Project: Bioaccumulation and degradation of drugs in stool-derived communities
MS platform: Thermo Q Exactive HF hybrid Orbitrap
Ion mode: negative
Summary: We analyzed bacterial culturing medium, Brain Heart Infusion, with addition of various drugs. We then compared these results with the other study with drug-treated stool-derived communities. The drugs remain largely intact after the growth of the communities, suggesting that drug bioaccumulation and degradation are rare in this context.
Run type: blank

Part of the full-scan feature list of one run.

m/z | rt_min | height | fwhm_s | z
184.0069 | 1.73 | 3.1e4 | 2 | -
140.9852 | 1.73 | 2.3e5 | 1 | -
224.9086 | 1.73 | 4.3e4 | 15 | -
398.7944 | 1.73 | 3.4e4 | 7 | -
307.0198 | 1.73 | 3.2e4 | 6 | -
334.9974 | 1.73 | 3.1e4 | 24 | -
143.0706 | 1.73 | 2.8e4 | 6 | -
333.0374 | 1.73 | 2.7e4 | 2 | -
119.0243 | 1.73 | 2.6e4 | 3 | -
301.0480 | 1.73 | 2.5e4 | 3 | -
495.0286 | 1.73 | 2.5e4 | 2 | -
324.9933 | 1.73 | 2.3e4 | 2 | -
192.9925 | 1.73 | 2.1e4 | 5 | -
137.0236 | 1.74 | 6.1e4 | 4 | -
109.0097 | 1.74 | 6.0e4 | 4 | -
433.0485 | 1.74 | 2.5e4 | 3 | -
481.0319 | 1.74 | 2.2e4 | 2 | -
61.9964 | 1.74 | 3.4e4 | 8 | -
150.9151 | 1.74 | 3.2e4 | 15 | -
206.9882 | 1.74 | 3.1e4 | 4 | -
250.8842 | 1.74 | 3.1e4 | 11 | -
327.0468 | 1.74 | 2.4e4 | 2 | -
349.0491 | 1.74 | 2.4e4 | 5 | -
312.0953 | 1.74 | 6.1e4 | 4 | -
345.0377 | 1.74 | 3.4e4 | 13 | -
61.0093 | 1.74 | 3.2e4 | 14 | -
146.0244 | 1.74 | 2.7e4 | 9 | -
234.1580 | 1.74 | 2.3e4 | 3 | -
377.0248 | 1.74 | 2.3e4 | 5 | -
336.8590 | 1.75 | 2.6e5 | 33 | -
189.9312 | 1.75 | 1.5e5 | 41 | -
362.8757 | 1.75 | 9.7e4 | 27 | -
384.8461 | 1.75 | 8.0e4 | 31 | -
191.9279 | 1.75 | 5.1e4 | 10 | -
309.0200 | 1.75 | 3.4e4 | 8 | -
187.9283 | 1.75 | 3.1e4 | 13 | -
128.0611 | 1.75 | 2.9e4 | 7 | -
200.0925 | 1.75 | 2.2e4 | 4 | -
318.9759 | 1.75 | 9.7e4 | 8 | -
194.9050 | 1.75 | 8.0e4 | 39 | -
